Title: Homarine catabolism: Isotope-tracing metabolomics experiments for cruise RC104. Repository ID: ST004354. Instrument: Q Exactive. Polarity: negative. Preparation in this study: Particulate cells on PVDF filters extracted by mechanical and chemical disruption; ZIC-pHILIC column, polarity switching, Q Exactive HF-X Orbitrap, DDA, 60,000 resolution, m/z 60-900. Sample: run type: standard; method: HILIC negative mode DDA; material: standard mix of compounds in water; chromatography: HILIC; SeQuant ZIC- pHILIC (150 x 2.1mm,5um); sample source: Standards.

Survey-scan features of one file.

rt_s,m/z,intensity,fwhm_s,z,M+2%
154,359.0779,1.9e4,10,-,-
154,115.0025,1.3e4,9,-,-
156,156.9422,3.2e4,32,-,-
156,212.1228,2.2e4,80,-,-
156,205.0718,1.4e4,8,-,-
157,144.0557,6.8e4,9,-,-
157,146.0713,6.0e4,11,-,-
157,134.0713,4.7e4,11,-,-
157,61.0361,4.2e4,12,-,-
157,225.0888,3.4e4,62,-,-
157,162.0777,3.2e4,9,-,-
157,185.0825,3.0e4,10,-,-
157,98.0347,2.8e4,9,-,-
157,183.0669,2.2e4,20,-,-
157,160.0619,2.0e4,6,-,-
157,203.0931,2.0e4,5,-,-
157,118.9257,1.9e4,20,-,-
157,120.0191,1.9e4,5,-,-
157,94.0034,1.5e4,6,-,-
157,250.0365,1.4e4,18,-,-
157,99.0551,1.3e4,5,-,-
157,137.0459,1.3e4,6,-,-
157,97.0031,1.2e4,9,-,-
157,143.0350,1.2e4,8,-,-
157,265.1574,1.1e4,10,-,-
158,160.0507,3.7e4,9,-,-
158,63.9913,2.0e4,56,-,-
158,139.0502,1.9e4,8,-,-
158,211.0666,1.6e4,8,-,-
162,194.9389,1.1e4,11,-,-
164,107.9329,1.3e4,18,-,-
165,325.0652,3.4e4,34,-,-
165,279.0384,1.3e4,7,-,-
166,285.0727,1.7e4,27,-,-
166,157.0110,1.3e4,18,-,-
167,146.0538,2.1e4,17,-,-
167,128.0342,1.8e4,8,-,-
169,359.0188,2.2e4,31,-,-
169,323.0070,1.8e4,32,-,-
169,127.0387,1.8e4,45,-,-
169,452.1706,1.3e4,10,-,-
169,297.1528,1.1e4,5,-,-
170,189.0774,7.3e4,17,-,-
170,198.0780,5.7e4,8,-,-
170,90.0085,5.0e4,8,-,-
170,119.0603,4.6e4,5,-,-
170,116.0242,4.5e4,21,-,-
170,184.0621,3.9e4,16,-,-
170,173.0462,3.5e4,9,-,-
170,135.0301,3.0e4,5,-,-
170,126.0313,2.7e4,11,-,-
170,188.0570,2.5e4,35,-,-
170,101.0343,2.4e4,12,-,-
170,67.0289,2.4e4,9,-,-
170,142.0400,2.3e4,21,-,-
170,134.0587,2.0e4,22,-,-
170,178.0615,2.0e4,12,-,-
170,230.1042,1.9e4,44,-,-
170,125.0708,1.9e4,16,-,-
170,165.0218,1.5e4,30,-,-
170,237.0891,1.3e4,20,-,-
170,115.0024,1.2e4,22,-,-
171,200.0935,3.6e4,17,-,-
171,137.0709,1.4e4,17,-,-
171,99.0551,1.1e4,17,-,-
173,277.0595,2.9e4,36,-,-
174,303.0573,4.3e4,31,-,-
174,321.0090,1.6e4,25,-,-
174,106.9425,1.5e4,148,-,-
174,87.0187,1.5e4,30,-,-
174,307.0547,1.3e4,11,-,-
174,75.9933,1.2e4,11,-,-
174,132.0381,1.1e4,10,-,-
174,200.0570,1.0e4,13,-,-
175,172.0620,5.8e4,5,-,-
175,127.0501,4.4e4,30,-,-
175,133.0589,3.5e4,12,-,-
175,212.1326,3.5e4,29,-,-
175,164.0820,3.4e4,34,-,-
175,204.0883,2.5e4,17,-,-
175,174.0664,2.5e4,10,-,-
175,228.0885,2.2e4,36,-,-
175,243.0996,2.2e4,21,-,-
175,176.0821,1.9e4,14,-,-
175,109.0758,1.7e4,25,-,-
175,119.0477,1.6e4,17,-,-
175,229.0840,1.6e4,9,-,-
175,369.0290,1.5e4,25,-,-
177,483.1732,4.0e4,22,1,-
177,326.0605,1.7e4,16,-,-
177,215.0673,1.0e4,16,-,-
178,88.0391,6.0e4,185,-,-
178,211.2800,5.2e4,34,-,-
178,74.0235,2.4e4,34,-,-
178,184.0067,1.5e4,17,-,-
178,98.9656,1.3e4,25,-,-
179,147.0665,5.5e4,15,-,-
179,98.0347,2.9e4,49,-,-
179,104.0242,2.2e4,35,-,-
179,76.0027,2.2e4,8,-,-
